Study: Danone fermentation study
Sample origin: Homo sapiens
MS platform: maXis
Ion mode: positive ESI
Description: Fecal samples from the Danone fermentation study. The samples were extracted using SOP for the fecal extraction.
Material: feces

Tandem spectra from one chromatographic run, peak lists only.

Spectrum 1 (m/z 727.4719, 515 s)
++++ (50-100%) at m/z 724.991 727.471.
+++ (15-50%) at m/z 87.043 99.079 725.495.
++ (4-15%) at m/z 81.030 117.089 137.106 175.132 200.121 291.214 316.214 337.099 704.973.

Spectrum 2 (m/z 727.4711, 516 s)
++++ (50-100%) at m/z 727.471.
+++ (15-50%) at m/z 87.042 724.998 725.500.
++ (4-15%) at m/z 101.094 108.085 115.074 117.090 137.106 175.131 200.125 229.143 233.176 337.100.

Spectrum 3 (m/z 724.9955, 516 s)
++++ (50-100%) at m/z 87.043 724.994.
+++ (15-50%) at m/z 108.084 115.075 117.090 175.132 233.176 722.510.
++ (4-15%) at m/z 99.079 137.106 229.139 337.099 721.512 723.473.

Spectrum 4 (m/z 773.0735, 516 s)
++++ (50-100%) at m/z 117.089 389.252.
+++ (15-50%) at m/z 99.079 175.133 186.123 215.144 233.175 244.166 273.187 302.209 447.292 505.336 563.374 621.418.

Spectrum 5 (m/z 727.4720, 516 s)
++++ (50-100%) at m/z 727.473.
+++ (15-50%) at m/z 87.043 724.994 725.495.
++ (4-15%) at m/z 108.084 117.090 137.107 166.128 175.132 229.143 258.165 337.100 412.280 725.560.

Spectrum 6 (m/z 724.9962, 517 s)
++++ (50-100%) at m/z 87.042 117.090 175.132 724.993.
+++ (15-50%) at m/z 115.074 200.124 203.127 233.173 291.217 704.482 721.533 722.522 723.017.
++ (4-15%) at m/z 234.176.

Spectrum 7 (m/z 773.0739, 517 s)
++++ (50-100%) at m/z 117.090 175.132 186.123 215.144 244.167 273.187 389.252 505.334.
+++ (15-50%) at m/z 99.080 115.074 233.174 302.207 447.294 563.376.

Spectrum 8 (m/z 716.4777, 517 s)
++++ (50-100%) at m/z 87.042 203.125.
+++ (15-50%) at m/z 117.090 200.125 229.148.
++ (4-15%) at m/z 81.028 88.046 175.134 227.135 233.165 258.178 291.212 337.105 515.365.

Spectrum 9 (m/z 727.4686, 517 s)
++++ (50-100%) at m/z 727.473.
+++ (15-50%) at m/z 87.043 724.997 725.489.
++ (4-15%) at m/z 99.080 108.084 117.090 157.123 159.137 175.130 200.123 229.138 233.173 273.184.

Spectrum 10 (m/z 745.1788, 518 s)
++++ (50-100%) at m/z 745.178.
+++ (15-50%) at m/z 117.090 743.520.
++ (4-15%) at m/z 99.080 175.131 186.121 267.180 337.106 352.225 447.300 467.809 741.991 742.491 743.184.

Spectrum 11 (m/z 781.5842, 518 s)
++++ (50-100%) at m/z 117.090 175.132 302.207 365.138 447.293 505.334 563.374 621.418 779.452.
+++ (15-50%) at m/z 99.079 244.164 679.462 737.498 781.579.

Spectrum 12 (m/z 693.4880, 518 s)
++++ (50-100%) at m/z 693.490.
+++ (15-50%) at m/z 691.482.
++ (4-15%) at m/z 164.931 177.110 229.155 233.173 258.160 342.744 423.366 534.327 690.166 690.488 690.528 691.387.

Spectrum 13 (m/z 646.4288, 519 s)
++++ (50-100%) at m/z 337.102 646.431.
+++ (15-50%) at m/z 643.940.
++ (4-15%) at m/z 81.033 157.123 171.101 233.170 279.199 292.823 396.035 465.281 643.472 643.995 644.457.

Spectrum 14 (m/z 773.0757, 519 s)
++++ (50-100%) at m/z 115.074 117.090 175.134 186.123 244.166 273.186 447.290 771.520.
+++ (15-50%) at m/z 101.096 215.146 233.176 389.248 505.338 679.459.

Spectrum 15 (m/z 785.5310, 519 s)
++++ (50-100%) at m/z 785.532.
+++ (15-50%) at m/z 365.135 783.056 783.561.
++ (4-15%) at m/z 101.096 117.090 215.143 244.164 302.212 366.137 447.293 505.334 563.386 621.419.

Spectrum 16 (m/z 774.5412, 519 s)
++++ (50-100%) at m/z 115.074 117.090 175.132 186.124 215.145 233.174 244.167 273.185 771.519 772.020 772.521.
+++ (15-50%) at m/z 302.205 389.258 505.336.

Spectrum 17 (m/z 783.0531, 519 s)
++++ (50-100%) at m/z 337.105 365.137 447.294.
+++ (15-50%) at m/z 117.090 175.131 233.175 244.166 389.254 505.330 563.375 621.418 679.461 779.527 783.056.

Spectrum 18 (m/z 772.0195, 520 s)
++++ (50-100%) at m/z 772.017.
+++ (15-50%) at m/z 101.095 115.074 117.089 175.134 186.121 215.148 233.175 244.166 273.186 447.298 769.040 769.536 770.042.

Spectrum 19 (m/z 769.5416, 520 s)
++++ (50-100%) at m/z 87.042 117.090 175.133 765.508 769.548.
+++ (15-50%) at m/z 99.079 115.075 233.172 337.108 447.297 561.359 679.457 767.050 767.578.

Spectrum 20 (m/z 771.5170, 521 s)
++++ (50-100%) at m/z 771.516.
+++ (15-50%) at m/z 117.089 769.042 769.541.
++ (4-15%) at m/z 87.042 115.074 157.118 175.133 215.148 229.143 233.169 244.164 273.184 748.509.

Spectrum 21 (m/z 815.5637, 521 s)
++++ (50-100%) at m/z 815.560.
+++ (15-50%) at m/z 813.081 813.584.
++ (4-15%) at m/z 81.029 117.094 175.131 365.134 505.329 561.361 679.462 795.535 812.478.
+ (0-4%) at m/z 87.039 244.168.

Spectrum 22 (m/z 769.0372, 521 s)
++++ (50-100%) at m/z 87.042 117.090 175.131 769.039.
+++ (15-50%) at m/z 101.072 115.073 157.121 260.231 337.103 475.289 748.504 750.583 765.479 765.514.

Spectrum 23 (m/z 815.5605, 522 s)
++++ (50-100%) at m/z 815.559.
+++ (15-50%) at m/z 813.085 813.585.
++ (4-15%) at m/z 244.164.
+ (0-4%) at m/z 81.028 99.078 117.091 175.128 233.172 302.207 337.098 505.334 563.378 679.456.

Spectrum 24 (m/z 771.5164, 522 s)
++++ (50-100%) at m/z 771.515.
+++ (15-50%) at m/z 769.039 769.542.
++ (4-15%) at m/z 87.042 99.078 115.077 117.090 175.131 244.164 272.174 389.253 447.290 737.510 748.516.

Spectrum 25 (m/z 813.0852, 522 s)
++++ (50-100%) at m/z 117.088 813.085.
+++ (15-50%) at m/z 157.105 157.122 175.130 233.170 273.185 337.097 737.498 809.469 809.610 810.482 810.605 811.560.

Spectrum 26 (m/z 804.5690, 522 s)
++++ (50-100%) at m/z 117.089.
+++ (15-50%) at m/z 87.043 175.132 186.128 215.142 233.176 244.165 291.214 302.218 447.291 505.336 563.382 745.167 801.588.

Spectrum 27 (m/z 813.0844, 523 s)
++++ (50-100%) at m/z 813.083.
+++ (15-50%) at m/z 117.088 175.134 233.171 244.167 447.291 809.461 810.596.
++ (4-15%) at m/z 337.102 505.344 679.464 737.497 805.076 809.601.

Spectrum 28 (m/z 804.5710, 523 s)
++++ (50-100%) at m/z 117.090 175.131.
+++ (15-50%) at m/z 99.079 115.076 157.118 186.122 215.144 233.176 244.166 273.190 291.213 302.211 355.028 505.335.

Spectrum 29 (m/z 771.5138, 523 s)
++++ (50-100%) at m/z 771.516.
+++ (15-50%) at m/z 769.038.
++ (4-15%) at m/z 87.040 99.080 101.099 117.093 184.075 233.171 337.103 505.338 748.508 750.520 768.012 769.542.

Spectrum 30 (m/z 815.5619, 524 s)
++++ (50-100%) at m/z 815.562.
+++ (15-50%) at m/z 813.082 813.585.
+ (0-4%) at m/z 117.089 175.133 186.125 215.143 355.030 389.252 505.333 563.376 727.423 795.543 804.566.

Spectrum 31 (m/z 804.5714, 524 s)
++++ (50-100%) at m/z 117.090 175.131.
+++ (15-50%) at m/z 101.094 115.075 186.123 215.145 233.173 244.166 273.188 355.030 447.296 505.334 621.422 679.458.

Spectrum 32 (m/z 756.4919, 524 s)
++++ (50-100%) at m/z 337.105 756.495.
+++ (15-50%) at m/z 87.042 754.023 754.520.
++ (4-15%) at m/z 81.028 203.129 229.143 338.106 365.137 733.485 733.992 734.504 753.557.

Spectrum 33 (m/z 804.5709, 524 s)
++++ (50-100%) at m/z 117.089 175.133 186.123 215.145 233.175 244.166 273.188 302.206.
+++ (15-50%) at m/z 99.079 115.073 331.232 447.289 505.334 563.376.

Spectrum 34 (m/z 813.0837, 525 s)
++++ (50-100%) at m/z 813.083.
+++ (15-50%) at m/z 117.090 175.134 233.172 244.167 389.249 447.291 505.330 563.378 621.418 737.502.
++ (4-15%) at m/z 679.457 795.545 805.575.

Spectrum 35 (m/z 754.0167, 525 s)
++++ (50-100%) at m/z 87.043 337.104 754.014.
+++ (15-50%) at m/z 338.106 751.534 752.040.
++ (4-15%) at m/z 145.083 200.122 203.126 233.174 287.187 319.203 733.485 733.996.

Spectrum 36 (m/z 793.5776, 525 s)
++++ (50-100%) at m/z 117.090 175.133 233.173.
+++ (15-50%) at m/z 99.079 108.084 115.074 137.106 204.155 262.193 291.218 349.259.
++ (4-15%) at m/z 101.094 157.121 166.127.

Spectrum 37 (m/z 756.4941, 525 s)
++++ (50-100%) at m/z 337.105 756.494.
+++ (15-50%) at m/z 87.043 754.012 754.519.
++ (4-15%) at m/z 81.029 229.144 338.107 365.133 733.490 733.990.
+ (0-4%) at m/z 200.115 598.546 734.489.

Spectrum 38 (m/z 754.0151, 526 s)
++++ (50-100%) at m/z 87.042 337.103 754.015.
+++ (15-50%) at m/z 338.108 733.493 751.535.
++ (4-15%) at m/z 99.079 117.091 200.126 229.145 261.171 365.137 733.996 752.038.

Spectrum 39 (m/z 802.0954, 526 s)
++++ (50-100%) at m/z 117.090 175.133 186.123 215.144 244.164 273.186.
+++ (15-50%) at m/z 101.094 233.174 302.207 447.289 505.334 563.375 621.417 679.464.

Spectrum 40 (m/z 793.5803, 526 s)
++++ (50-100%) at m/z 117.090 175.132 233.174 262.195.
+++ (15-50%) at m/z 87.042 99.079 101.094 108.085 115.074 137.106 195.148 204.151 291.217 349.258.

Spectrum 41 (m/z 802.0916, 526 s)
++++ (50-100%) at m/z 117.090 175.132 621.417.
+++ (15-50%) at m/z 99.079 186.122 215.145 233.175 244.164 273.187 302.209 389.251 447.293 505.332 679.460.

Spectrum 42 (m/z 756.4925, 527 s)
++++ (50-100%) at m/z 337.104 756.493.
+++ (15-50%) at m/z 754.016 754.515.
++ (4-15%) at m/z 87.042 229.142 258.160 338.109 733.485 733.998.
+ (0-4%) at m/z 145.088 649.420 753.491 753.553.

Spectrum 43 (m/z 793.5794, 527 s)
++++ (50-100%) at m/z 117.089 175.132 204.155 233.175 262.196 291.216.
+++ (15-50%) at m/z 87.043 99.078 101.095 108.083 115.074 137.106 157.121 166.125.

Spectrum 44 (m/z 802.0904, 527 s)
++++ (50-100%) at m/z 117.089 175.132 186.124 215.145 244.166 273.187 447.293 505.332 563.377 621.414 737.501.
+++ (15-50%) at m/z 302.208 389.250 679.463.

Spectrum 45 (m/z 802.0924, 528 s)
++++ (50-100%) at m/z 117.089 175.132 186.124 215.145 233.174 244.167 273.188 302.207 447.292 621.417.
+++ (15-50%) at m/z 389.252 563.372 679.465 800.540.

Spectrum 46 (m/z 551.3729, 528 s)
++++ (50-100%) at m/z 551.374.
+++ (15-50%) at m/z 186.125.
++ (4-15%) at m/z 117.092 203.093 244.166 298.343 337.107 372.252 389.249 548.400 549.280 549.371 549.411 549.719.

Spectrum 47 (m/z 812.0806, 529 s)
++++ (50-100%) at m/z 117.091 157.121 175.132 389.248 447.291 505.334 563.379 621.416 679.460 737.503 795.546 812.075.
+++ (15-50%) at m/z 244.167 273.188.

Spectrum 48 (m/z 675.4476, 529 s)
++++ (50-100%) at m/z 337.104 365.134 675.450.
+++ (15-50%) at m/z 672.963 673.470.
++ (4-15%) at m/z 87.041 117.090 157.122 206.139 235.153 338.114 366.132 655.419 672.506.

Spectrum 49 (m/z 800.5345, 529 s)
++++ (50-100%) at m/z 117.090 175.132 215.144 244.166 273.186 389.251 447.292 800.537.
+++ (15-50%) at m/z 101.094 115.074 233.174 505.340 563.376 679.458.

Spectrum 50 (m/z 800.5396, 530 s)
++++ (50-100%) at m/z 800.537.
+++ (15-50%) at m/z 99.079 101.095 117.090 175.132 186.123 215.145 233.175 244.167 273.187 447.294 505.338 621.423 798.059.

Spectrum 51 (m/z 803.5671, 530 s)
++++ (50-100%) at m/z 117.090 215.145 244.165 273.187 800.539 801.040 801.546.
+++ (15-50%) at m/z 99.080 175.133 186.124 233.171 302.207 505.334 621.419.

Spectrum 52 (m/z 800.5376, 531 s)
++++ (50-100%) at m/z 800.538.
+++ (15-50%) at m/z 101.094 117.090 175.131 215.145 233.173 244.166 798.061 798.558.
++ (4-15%) at m/z 99.078 115.074 157.118 302.206 563.377.

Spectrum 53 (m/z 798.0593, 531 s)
++++ (50-100%) at m/z 87.042 117.091 175.132 233.174 798.063.
+++ (15-50%) at m/z 99.078 101.097 108.083 157.119 159.135 204.154 291.219 777.528 795.558.

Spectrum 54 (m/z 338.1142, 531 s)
++++ (50-100%) at m/z 88.071 321.925 332.199.

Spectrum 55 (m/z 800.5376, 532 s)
++++ (50-100%) at m/z 800.538.
+++ (15-50%) at m/z 175.133 798.053 798.561.
++ (4-15%) at m/z 87.042 99.079 101.095 115.072 117.090 186.122 215.144 273.186 389.252 447.289.

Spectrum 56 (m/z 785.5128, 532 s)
++++ (50-100%) at m/z 785.514.
+++ (15-50%) at m/z 87.043 783.032 783.539.
++ (4-15%) at m/z 81.030 99.078 115.072 117.088 200.123 203.127 229.138 365.138 762.512 763.020.

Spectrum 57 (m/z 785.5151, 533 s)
++++ (50-100%) at m/z 785.518.
+++ (15-50%) at m/z 87.042 783.038 783.538.
++ (4-15%) at m/z 365.138 762.512 763.017.
+ (0-4%) at m/z 81.028 115.075 203.128 229.140 417.242 763.512 781.513.

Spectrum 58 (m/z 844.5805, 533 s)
++++ (50-100%) at m/z 844.584.
+++ (15-50%) at m/z 842.102 842.608.
++ (4-15%) at m/z 117.090 841.541 841.586.
+ (0-4%) at m/z 99.080 175.131 233.174 365.135 679.454 834.586 841.234 841.644.

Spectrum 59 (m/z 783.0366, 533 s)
++++ (50-100%) at m/z 87.042 783.038.
+++ (15-50%) at m/z 762.516 780.574 781.062.
++ (4-15%) at m/z 117.090 175.133 203.122 365.137 763.012 779.465 779.513 779.582 781.516.

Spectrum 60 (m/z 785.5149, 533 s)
++++ (50-100%) at m/z 785.515.
+++ (15-50%) at m/z 87.043 783.036 783.540.
++ (4-15%) at m/z 762.516 763.011.
+ (0-4%) at m/z 117.087 200.123 203.127 229.142 258.159 287.184 316.210 781.558.

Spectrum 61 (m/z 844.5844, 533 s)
++++ (50-100%) at m/z 844.582.
+++ (15-50%) at m/z 842.610.
++ (4-15%) at m/z 842.106.
+ (0-4%) at m/z 175.132 313.200 365.137 389.253 447.290 505.335 621.410 679.461 737.513 834.106 841.571.

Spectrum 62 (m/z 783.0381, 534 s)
++++ (50-100%) at m/z 783.035.
+++ (15-50%) at m/z 87.042 117.089 203.126 762.511 780.557.
++ (4-15%) at m/z 81.029 261.170 649.418 763.014 763.510 779.518 781.051 781.527.

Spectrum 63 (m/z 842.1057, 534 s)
++++ (50-100%) at m/z 842.103.
+++ (15-50%) at m/z 117.089 175.133 505.334 679.464.
++ (4-15%) at m/z 87.041 233.174 273.185 302.209 389.251 447.296 621.417 833.596 839.574.

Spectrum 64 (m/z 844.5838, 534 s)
++++ (50-100%) at m/z 844.584.
+++ (15-50%) at m/z 842.104 842.604.
+ (0-4%) at m/z 81.030 99.080 117.089 175.133 233.174 447.291 621.422 679.461 795.549 833.597 841.583.

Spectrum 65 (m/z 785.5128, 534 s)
++++ (50-100%) at m/z 785.516.
+++ (15-50%) at m/z 783.036 783.543.
++ (4-15%) at m/z 87.042 762.507.
+ (0-4%) at m/z 117.091 229.146 258.158 291.220 365.138 763.023 763.518 782.937 783.180.

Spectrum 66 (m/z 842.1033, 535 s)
++++ (50-100%) at m/z 842.109.
+++ (15-50%) at m/z 117.090 447.286 505.328 621.415 679.460 839.632.
++ (4-15%) at m/z 81.030 233.172 389.254 563.372 564.368 737.504 795.538.

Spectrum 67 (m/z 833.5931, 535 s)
++++ (50-100%) at m/z 117.090.
+++ (15-50%) at m/z 157.119 175.132 186.125 215.146 233.173 244.164 273.186 302.212 389.253 447.292 505.339 563.377 737.499.

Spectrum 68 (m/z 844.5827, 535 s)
++++ (50-100%) at m/z 844.582.
+++ (15-50%) at m/z 842.106 842.605.
+ (0-4%) at m/z 117.090 175.132 233.175 273.189 447.293 505.336 563.375 621.418 679.465 737.501 841.589.

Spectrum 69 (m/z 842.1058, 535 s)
++++ (50-100%) at m/z 842.106.
+++ (15-50%) at m/z 117.090 175.134 389.251 447.294 505.335 563.374 621.417 679.461.
++ (4-15%) at m/z 101.094 186.123 233.172 737.500 839.615.

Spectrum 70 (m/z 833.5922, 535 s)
++++ (50-100%) at m/z 117.091 175.131 215.146 244.165.
+++ (15-50%) at m/z 99.079 186.124 233.174 273.187 302.209 447.292 505.334 563.374 679.459 737.499.

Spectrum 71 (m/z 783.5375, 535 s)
++++ (50-100%) at m/z 87.042 783.540.
+++ (15-50%) at m/z 203.127 229.142 762.521 780.552 781.070 781.560.
++ (4-15%) at m/z 99.079 101.070 157.119 175.134 763.022 779.520.

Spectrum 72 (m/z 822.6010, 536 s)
++++ (50-100%) at m/z 117.090 175.131 233.173.
+++ (15-50%) at m/z 99.079 108.085 204.151 262.195 291.217 291.717 820.059 820.591.
++ (4-15%) at m/z 115.073 320.236 337.105.

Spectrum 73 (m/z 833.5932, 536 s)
++++ (50-100%) at m/z 117.090 175.132 186.123 215.146 233.174 244.165 273.188.
+++ (15-50%) at m/z 99.078 157.120 302.208 331.226 389.250 447.294 563.375.

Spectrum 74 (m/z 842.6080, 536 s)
++++ (50-100%) at m/z 842.609.
+++ (15-50%) at m/z 117.090 175.134 505.342 563.374 621.419 679.466 737.502 795.548 840.131.
++ (4-15%) at m/z 233.174 389.250 447.292 839.618.

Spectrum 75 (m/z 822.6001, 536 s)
++++ (50-100%) at m/z 117.090 175.132 233.175.
+++ (15-50%) at m/z 87.041 99.078 101.094 108.085 115.073 157.122 159.139 204.152 262.195 291.212 820.578.

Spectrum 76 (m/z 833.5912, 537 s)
++++ (50-100%) at m/z 117.090 175.132 215.144 244.165 273.187 302.208.
+++ (15-50%) at m/z 99.079 101.094 115.074 186.123 233.174 331.230 621.419 679.459.

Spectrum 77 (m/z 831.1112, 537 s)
++++ (50-100%) at m/z 117.089 175.132 186.123 244.166 273.186.
+++ (15-50%) at m/z 99.078 215.144 233.174 302.209 447.294 505.333 563.380 621.413 679.459.

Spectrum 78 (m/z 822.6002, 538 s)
++++ (50-100%) at m/z 117.089 175.132 233.174.
+++ (15-50%) at m/z 87.042 99.079 101.095 108.084 115.073 157.121 166.127 204.155 262.196 291.217 349.259.

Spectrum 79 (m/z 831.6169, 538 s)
++++ (50-100%) at m/z 99.079 117.090 175.132 186.124 215.145 244.165 273.185 302.209 447.294 505.336 563.377 621.417.
+++ (15-50%) at m/z 331.223 389.251.

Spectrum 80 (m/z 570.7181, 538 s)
++++ (50-100%) at m/z 570.716.
++ (4-15%) at m/z 117.090 186.125 267.177 282.281 283.286 311.308 567.570.
+ (0-4%) at m/z 81.030 312.314 438.293 447.288 505.340 563.374.

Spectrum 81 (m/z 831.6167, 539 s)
++++ (50-100%) at m/z 99.079 117.090 175.132 215.144 244.166 273.188 447.293 505.336 563.376 621.416 679.459 829.560.
+++ (15-50%) at m/z 101.094 389.254.

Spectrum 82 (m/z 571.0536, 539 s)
++++ (50-100%) at m/z 571.052.
++ (4-15%) at m/z 81.030 99.080 186.126 247.828 283.280 284.284 311.312 329.345 389.250 447.286 505.335 563.400.
+ (0-4%) at m/z 117.088.

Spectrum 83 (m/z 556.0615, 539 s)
++++ (50-100%) at m/z 108.085 117.090 137.105 175.131.
+++ (15-50%) at m/z 87.042 101.095 157.103 159.139 185.117 215.150 233.176 389.250 447.308 505.336.

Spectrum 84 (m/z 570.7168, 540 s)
++++ (50-100%) at m/z 570.718.
++ (4-15%) at m/z 282.275 283.284 284.284 311.314 312.316 389.253 567.576.
+ (0-4%) at m/z 115.073 157.102 215.143 244.166 328.343 447.295.

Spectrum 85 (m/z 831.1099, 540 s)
++++ (50-100%) at m/z 117.091 175.132 186.123 215.144 233.175 244.167 273.188 302.208 389.254 447.291 505.335 563.375 621.418 829.558.

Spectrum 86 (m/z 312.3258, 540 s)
++++ (50-100%) at m/z 312.325.
+++ (15-50%) at m/z 149.059.
++ (4-15%) at m/z 81.068 83.080 98.093 163.147 186.182 214.222 231.118 266.278 270.284 310.114 310.264 310.317.

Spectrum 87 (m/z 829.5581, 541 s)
++++ (50-100%) at m/z 117.090 829.563.
+++ (15-50%) at m/z 115.074 175.132 186.125 215.145 244.165 273.187 447.290 505.332 563.372 621.421 679.457 737.501.

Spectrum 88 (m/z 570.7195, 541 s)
++++ (50-100%) at m/z 570.718.
+++ (15-50%) at m/z 283.283 311.312.
++ (4-15%) at m/z 115.073 186.122 282.280 284.291 310.309 312.316 329.353 567.573 568.571.
+ (0-4%) at m/z 247.835 447.290.

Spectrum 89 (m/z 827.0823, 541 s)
++++ (50-100%) at m/z 99.079 117.090 175.133 233.175 827.077.
+++ (15-50%) at m/z 87.043 101.093 108.084 115.075 137.109 157.121 204.155 291.218 822.906.

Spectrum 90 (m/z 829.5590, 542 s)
++++ (50-100%) at m/z 829.560.
+++ (15-50%) at m/z 99.080 101.095 117.089 175.131 233.175 244.168 273.186 389.251 447.293 505.338 563.372 621.418 737.497.

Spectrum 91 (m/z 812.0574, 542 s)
++++ (50-100%) at m/z 87.043 812.059.
+++ (15-50%) at m/z 88.043 101.094 115.075 117.089 175.131 337.103 365.135 791.530 792.036 808.547 809.575 810.066.
